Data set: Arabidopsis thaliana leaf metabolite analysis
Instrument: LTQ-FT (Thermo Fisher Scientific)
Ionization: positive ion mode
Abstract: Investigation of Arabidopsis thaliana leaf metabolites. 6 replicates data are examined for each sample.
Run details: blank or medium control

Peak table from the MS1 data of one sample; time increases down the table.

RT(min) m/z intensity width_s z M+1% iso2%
9.51 249.206 1.9e4 11 - - -
9.51 235.183 1.8e4 7 - - -
9.55 1118.666 3.5e3 14 - - -
9.56 236.184 1.7e4 41 - - -
9.56 311.995 1.3e4 43 - - -
9.56 821.404 5.6e3 12 - - -
9.61 609.264 6.3e3 45 - - -
9.64 249.206 1.7e4 14 - - -
9.64 818.916 3.7e3 8 - - -
9.69 379.038 7.1e3 12 - - -
9.70 378.039 6.1e3 7 - - -
9.72 376.030 4.0e3 5 - - -
9.81 376.042 1.0e4 8 - - -
9.86 311.995 1.3e4 31 - - -
9.86 811.919 1.2e4 20 - - -
9.87 271.188 7.7e3 20 - - -
9.91 249.206 1.7e4 11 - - -
9.91 1101.644 3.9e3 13 - - -
9.98 249.207 1.8e4 8 - - -
9.98 821.406 5.0e3 14 - - -
10.02 610.295 4.4e3 8 - - -
10.03 271.188 8.4e3 8 - - -
10.03 236.185 4.0e3 26 - - -
10.13 810.888 4.9e3 34 - - -
10.14 378.039 6.9e3 7 - - -
10.14 308.003 6.7e3 18 - - -
10.14 249.208 3.9e3 6 - - -
10.23 1124.626 1.5e4 7 - - -
10.31 236.184 1.5e4 3 - - -
10.38 376.041 8.6e3 11 - - -
10.38 953.418 8.0e3 11 - - -
10.38 311.001 5.8e3 14 - - -
10.38 810.887 3.8e3 4 - - -
10.39 249.206 1.7e4 23 - - -
10.41 311.995 1.4e4 24 - - -
10.42 249.207 1.5e4 7 - - -
10.46 377.041 9.6e3 69 - - -
10.47 379.038 8.3e3 28 - - -
10.53 818.912 6.1e3 8 - - -
10.57 309.993 4.1e3 12 - - -
10.61 236.184 1.7e4 23 - - -
10.61 376.042 7.3e3 5 - - -
10.63 818.413 4.7e3 7 - - -
10.68 821.404 5.1e3 15 - - -
10.69 377.041 7.9e3 13 - - -
10.69 307.996 4.3e3 19 - - -
10.74 810.888 5.3e3 61 - - -
10.77 309.993 4.2e3 12 - - -
10.80 249.206 1.8e4 21 - - -
10.80 235.184 3.9e3 14 - - -
10.82 1101.643 4.3e3 8 - - -
10.83 378.039 5.2e3 15 - - -
10.89 376.042 8.2e3 19 - - -
10.89 811.440 4.7e3 6 - - -
10.94 307.996 3.6e3 8 - - -
10.96 311.995 1.3e4 21 - - -
10.96 953.429 8.5e3 16 - - -
10.96 376.031 3.1e3 17 - - -
11.11 249.208 3.6e3 7 - - -
11.13 380.034 1.1e4 6 - - -
11.14 249.206 1.8e4 15 - - -
11.14 271.188 7.8e3 13 - - -
11.14 378.028 3.1e3 6 - - -
11.16 609.263 5.7e3 84 - - -
11.16 607.264 3.8e3 7 - - -
11.18 1124.626 5.9e3 9 - - -
11.19 309.004 6.7e3 35 - - -
11.36 249.206 1.5e4 18 - - -
11.38 379.038 8.6e3 57 - - -
11.46 249.206 1.5e4 11 - - -
11.46 818.412 7.7e3 5 - - -
11.51 311.001 6.9e3 18 - - -
11.51 1125.628 2.9e3 9 - - -
11.54 818.914 4.6e3 12 - - -
11.57 249.206 1.8e4 10 - - -
11.57 821.405 5.5e3 7 - - -
11.62 810.386 7.7e3 18 - - -
11.62 309.992 4.6e3 10 - - -
11.66 1104.705 4.5e3 8 - - -
11.68 1101.643 4.9e3 30 - - -
11.69 236.184 1.9e4 10 - - -
11.69 236.185 5.6e3 4 - - -
11.73 311.995 1.4e4 55 - - -
11.78 271.188 8.6e3 30 - - -
11.79 376.031 4.2e3 21 - - -
11.80 1102.647 3.8e3 10 - - -
11.82 1123.803 3.8e3 6 - - -
11.87 818.411 6.4e3 9 - - -
11.91 249.208 4.8e3 14 - - -
11.91 308.005 4.7e3 7 - - -
11.94 249.206 1.8e4 33 - - -
11.98 818.411 5.3e3 4 - - -
11.99 1102.747 4.1e3 6 - - -
12.04 376.042 8.1e3 25 - - -
12.05 236.184 1.6e4 21 - - -
12.09 311.995 1.6e4 12 - - -
12.09 953.421 8.6e3 7 - - -
12.09 821.406 4.9e3 4 - - -
12.13 611.287 5.0e3 8 - - -
12.15 378.029 4.5e3 8 - - -
12.16 953.433 8.3e3 7 - - -
12.19 311.001 6.6e3 22 - - -
12.21 379.038 7.6e3 10 - - -
12.24 609.298 4.2e3 11 - - -
12.27 821.908 6.3e3 11 - - -
12.30 1104.705 5.1e3 13 - - -
12.32 236.184 1.7e4 12 - - -
12.34 309.004 6.3e3 12 - - -
12.35 611.287 8.2e3 29 - - -
12.38 380.032 2.0e4 206 - - -
12.41 378.039 7.7e3 34 - - -
12.45 607.265 5.4e3 8 - - -
12.46 249.207 1.4e4 7 - - -
12.55 309.004 5.7e3 11 - - -
12.57 379.038 1.1e4 15 - - -
12.59 249.206 1.6e4 22 - - -
12.60 810.888 6.4e3 29 - - -
12.62 311.995 1.4e4 8 - - -
12.62 271.188 7.5e3 33 - - -
12.73 249.206 1.8e4 21 - - -
12.73 818.413 8.0e3 14 - - -
12.74 810.889 4.3e3 8 - - -
12.76 607.265 5.4e3 10 - - -
12.77 821.404 5.5e3 11 - - -
12.79 236.184 1.8e4 17 - - -
12.79 249.207 4.6e3 9 - - -
12.82 1101.643 4.9e3 36 - - -
12.85 810.839 4.8e3 7 - - -
12.87 380.036 3.5e3 8 - - -
12.88 376.031 5.2e3 40 - - -
12.90 377.041 1.2e4 15 - - -
12.90 235.178 1.1e4 29 - - -
12.90 379.038 9.6e3 8 - - -
12.90 378.038 7.5e3 7 - - -
12.91 818.411 5.4e3 11 - - -
12.91 1118.669 4.4e3 10 - - -
12.95 308.003 6.5e3 5 - - -
12.96 236.184 1.9e4 37 - - -
12.96 309.993 3.6e3 7 - - -
12.99 376.041 9.7e3 19 - - -
13.02 236.185 1.3e4 7 - - -
13.02 611.287 5.9e3 13 - - -
13.07 377.041 9.3e3 26 - - -
13.10 821.405 8.8e3 8 - - -
13.13 311.995 1.4e4 34 - - -
13.24 810.386 6.3e3 65 - - -
13.32 311.995 1.3e4 10 - - -
13.35 1104.704 5.9e3 6 - - -
13.43 818.913 7.5e3 6 - - -
13.44 311.996 8.2e3 3 - - -
13.44 309.004 7.3e3 54 - - -
13.46 249.206 1.4e4 4 - - -
13.48 311.001 7.7e3 45 - - -
13.48 1101.642 4.2e3 15 - - -
13.49 1118.669 4.1e3 12 - - -
13.51 1147.757 1.2e4 17 - - -
13.55 376.031 5.8e3 14 - - -
13.57 607.265 6.1e3 21 - - -
13.60 249.206 1.6e4 9 - - -
13.62 307.996 3.8e3 15 - - -
13.63 376.042 8.8e3 18 - - -
13.79 249.207 1.2e4 5 - - -
13.80 1118.670 4.7e3 8 - - -
13.82 810.888 3.8e3 5 - - -
13.85 236.185 1.6e4 7 - - -
13.85 379.038 9.9e3 39 - - -
13.88 249.206 1.5e4 21 - - -
13.90 235.178 1.1e4 36 - - -
13.99 821.405 6.6e3 19 - - -
14.02 307.994 2.9e3 8 - - -
14.04 378.039 6.7e3 11 - - -
14.04 307.996 4.4e3 9 - - -
14.19 811.941 3.1e3 7 - - -
14.21 236.185 6.5e3 7 - - -
14.24 249.206 1.5e4 17 - - -
14.33 953.432 8.7e3 7 - - -
14.36 609.264 7.3e3 108 - - -
14.36 1101.643 6.3e3 36 - - -
14.41 378.027 3.0e3 11 - - -
14.44 810.386 5.6e3 68 - - -
14.44 307.996 4.4e3 7 - - -
14.47 378.039 7.8e3 8 - - -
14.49 249.206 1.8e4 21 - - -
14.49 810.888 6.3e3 35 - - -
14.54 311.995 1.6e4 59 - - -
14.54 309.004 7.3e3 12 - - -
14.60 376.042 8.5e3 22 - - -
14.61 380.032 1.8e4 5 - - -
14.61 249.206 1.3e4 9 - - -
14.65 271.188 9.1e3 19 - - -
14.65 309.993 4.2e3 21 - - -
14.74 607.266 5.1e3 13 - - -
14.77 376.031 4.8e3 5 - - -
14.82 249.206 1.7e4 13 - - -
14.88 540.612 6.6e3 17 - - -
14.92 378.039 7.1e3 22 - - -
14.92 309.993 3.9e3 7 - - -
14.96 249.206 1.6e4 12 - - -
15.02 377.041 1.2e4 42 - - -
15.05 271.188 7.2e3 14 - - -
15.05 810.888 5.7e3 42 - - -
15.08 307.996 4.3e3 4 - - -
15.08 378.028 3.9e3 9 - - -
15.10 1101.644 5.6e3 10 - - -
15.13 818.411 7.6e3 10 - - -
15.19 249.206 1.6e4 10 - - -
15.19 810.387 5.9e3 47 - - -
15.22 607.264 5.9e3 6 - - -
15.24 311.995 1.8e4 24 - - -
15.25 236.184 1.9e4 14 - - -
15.36 249.206 1.6e4 14 - - -
15.39 376.042 8.2e3 11 - - -
15.39 378.039 8.0e3 7 - - -
15.44 1119.766 3.8e3 6 - - -
15.50 309.993 4.8e3 8 - - -
15.52 271.188 8.3e3 49 - - -
15.52 1104.705 7.8e3 12 - - -
15.56 609.263 6.7e3 17 - - -
15.58 378.039 6.6e3 6 - - -
15.58 810.887 4.3e3 14 - - -
15.59 311.995 1.6e4 9 - - -
15.61 540.947 6.2e3 9 - - -
15.63 611.287 8.3e3 7 - - -
15.64 310.000 1.1e4 8 - - -
15.64 378.028 5.0e3 9 - - -
15.66 821.405 6.9e3 12 - - -
15.72 249.206 1.7e4 25 - - -
15.80 1101.644 6.4e3 10 - - -
15.80 307.996 5.3e3 21 - - -
15.81 376.031 5.7e3 8 - - -
15.89 810.888 5.2e3 31 - - -
15.91 311.001 7.5e3 35 - - -
15.91 1102.646 5.1e3 12 - - -
15.94 307.996 3.4e3 7 - - -
16.01 309.004 9.2e3 26 - - -
16.05 540.612 6.7e3 20 - - -
16.05 607.265 5.3e3 10 - - -
16.06 810.387 7.0e3 18 - - -
16.06 610.294 6.7e3 14 - - -
16.06 1104.705 4.6e3 7 - - -
16.09 271.188 8.0e3 13 - - -
16.11 1101.640 4.6e3 11 - - -
16.16 249.206 1.6e4 14 - - -
16.19 307.995 5.8e3 8 - - -
16.20 821.405 7.2e3 10 - - -
16.20 611.287 5.5e3 7 - - -
16.20 309.993 4.1e3 21 - - -
16.20 376.031 4.1e3 10 - - -
16.22 235.183 4.6e3 8 - - -
16.28 249.206 1.6e4 17 - - -
16.28 377.041 1.2e4 67 - - -
16.30 609.264 6.7e3 16 - - -
16.31 953.418 9.7e3 21 - - -
16.34 540.612 9.6e3 21 - - -
16.37 378.039 9.0e3 9 - - -
16.47 307.996 4.7e3 14 - - -
16.53 271.188 9.1e3 30 - - -
16.57 235.184 6.3e3 8 - - -
16.59 311.995 1.8e4 44 - - -
16.59 609.263 7.0e3 15 - - -
16.59 309.992 4.5e3 6 - - -
16.64 811.437 1.0e4 9 - - -
16.71 1123.623 1.9e4 84 - - -
16.75 1101.642 8.6e3 24 - - -
16.78 249.206 1.6e4 20 - - -
16.82 235.172 3.8e3 5 - - -
16.85 236.184 2.0e4 13 - - -
16.90 611.287 7.3e3 9 - - -
16.92 1118.667 5.4e3 17 - - -
16.95 379.038 1.5e4 15 - - -
16.98 378.039 7.6e3 13 - - -
16.98 307.996 5.3e3 14 - - -
17.04 249.206 1.7e4 13 - - -
17.06 309.993 7.1e3 9 - - -
17.13 1104.704 8.3e3 9 - - -
17.15 376.042 1.1e4 9 - - -
17.16 607.265 6.4e3 22 - - -
17.16 821.405 4.9e3 7 - - -
17.18 376.031 4.3e3 7 - - -
17.21 311.995 1.7e4 13 - - -
17.24 311.001 8.3e3 34 - - -
17.26 309.993 4.5e3 6 - - -
17.27 249.206 1.8e4 17 - - -
17.30 236.184 1.4e4 8 - - -
17.34 308.003 9.1e3 7 - - -
17.38 377.041 1.2e4 35 - - -
17.38 271.188 9.6e3 36 - - -
17.40 810.888 5.9e3 19 - - -
17.44 307.996 4.7e3 16 - - -
17.48 249.206 1.4e4 10 - - -
17.49 811.919 1.6e4 30 - - -
17.49 1101.643 7.5e3 26 - - -
17.51 311.995 1.8e4 105 - - -
17.55 607.265 6.0e3 13 - - -
17.58 609.264 7.9e3 33 - - -
17.62 953.429 1.1e4 6 - - -
17.65 376.042 9.5e3 8 - - -
17.66 379.038 1.2e4 5 - - -
17.75 1147.756 1.4e4 10 - - -
17.79 249.206 2.0e4 24 - - -
17.80 811.919 1.3e4 16 - - -
17.80 379.038 9.8e3 11 - - -
17.86 611.288 6.8e3 6 - - -
17.96 609.264 1.3e4 7 - - -
17.96 1101.646 1.2e4 11 - - -
17.96 810.385 1.1e4 11 - - -
17.97 271.188 8.2e3 19 - - -
18.05 540.613 7.3e3 10 - - -
18.07 810.887 6.2e3 12 - - -
18.14 249.206 1.7e4 5 - - -
18.16 607.264 5.0e3 6 - - -
18.17 271.188 9.3e3 7 - - -
18.17 307.996 3.1e3 7 - - -
18.30 249.206 1.9e4 13 - - -
18.30 236.184 1.7e4 8 - - -
18.34 311.997 7.1e3 5 - - -
18.36 378.039 7.6e3 23 - - -
18.38 236.184 2.0e4 7 - - -
18.38 1102.647 6.8e3 6 - - -
18.41 311.001 7.3e3 11 - - -
18.45 821.406 7.4e3 15 - - -
18.48 249.206 1.6e4 8 - - -
18.48 1104.705 6.4e3 5 - - -
18.51 1118.665 4.3e3 9 - - -
18.56 540.612 9.4e3 15 - - -
18.56 378.038 9.1e3 8 - - -
18.58 376.031 3.9e3 4 - - -
18.64 376.042 9.4e3 23 - - -
18.65 611.287 7.4e3 38 - - -
18.72 309.004 9.5e3 17 - - -
18.73 249.206 1.7e4 11 - - -
18.73 607.264 8.8e3 14 - - -
18.75 1125.631 7.8e3 9 - - -
18.76 378.038 1.0e4 14 - - -
18.80 1102.645 7.3e3 14 - - -
18.82 379.038 1.2e4 28 - - -
18.86 376.031 3.6e3 8 - - -
18.93 818.911 7.1e3 6 - - -
18.95 249.206 1.7e4 20 - - -
18.98 311.001 9.1e3 23 - - -
19.01 609.264 1.1e4 20 - - -
19.06 607.265 6.3e3 8 - - -
19.06 1118.668 5.8e3 19 - - -
19.09 810.386 7.0e3 42 - - -
19.13 249.206 1.6e4 7 - - -
19.15 821.405 6.6e3 4 - - -
19.18 810.887 8.8e3 15 - - -
19.18 1102.646 5.2e3 11 - - -
19.20 307.996 5.6e3 17 - - -
19.24 1101.643 8.1e3 25 - - -
19.27 249.206 1.3e4 6 - - -
19.27 1104.704 8.3e3 35 - - -
19.33 249.206 1.4e4 13 - - -
19.33 378.040 8.6e3 22 - - -
19.33 376.031 4.3e3 11 - - -
19.37 1125.629 4.9e3 20 - - -
19.37 1102.647 4.5e3 23 - - -
19.41 378.028 5.3e3 9 - - -
19.47 307.996 4.3e3 5 - - -
19.49 377.041 1.2e4 20 - - -
19.50 271.188 1.1e4 18 - - -
19.54 376.041 1.1e4 13 - - -
19.54 376.032 3.3e3 7 - - -
19.63 540.612 1.0e4 17 - - -
19.66 953.430 1.1e4 7 - - -
19.66 821.406 6.1e3 4 - - -
19.68 307.996 4.8e3 9 - - -
19.71 249.206 1.5e4 6 - - -
19.71 609.264 7.3e3 64 - - -
19.72 378.028 4.8e3 10 - - -
19.80 378.040 8.4e3 8 - - -
19.91 1125.630 6.1e3 8 - - -
19.92 953.432 1.1e4 8 - - -
19.95 378.028 4.1e3 11 - - -
20.00 271.188 8.2e3 26 - - -
20.03 309.992 5.8e3 11 - - -
20.05 1119.669 3.7e3 9 - - -
20.08 540.946 8.2e3 6 - - -
20.09 249.206 1.7e4 28 - - -
20.11 810.888 8.0e3 19 - - -
20.12 611.287 8.7e3 10 - - -
20.12 380.036 4.0e3 6 - - -
20.15 309.004 9.0e3 11 - - -
20.17 1125.630 6.9e3 13 - - -
20.19 376.031 4.4e3 5 - - -
20.26 309.004 7.5e3 11 - - -
20.31 1121.734 6.0e3 7 - - -
20.32 1104.705 7.7e3 28 - - -
20.39 376.041 1.3e4 30 - - -
20.40 611.287 8.8e3 19 - - -
20.40 607.265 7.2e3 6 - - -
20.43 609.290 1.2e4 7 - - -
20.46 311.001 9.8e3 31 - - -
20.46 307.996 6.7e3 18 - - -
20.52 818.409 6.0e3 9 - - -
20.56 1147.757 1.9e4 44 - - -
20.57 540.611 1.2e4 12 - - -
20.57 810.887 8.3e3 32 - - -
20.60 249.206 1.7e4 24 - - -
20.65 1119.672 6.6e3 8 - - -
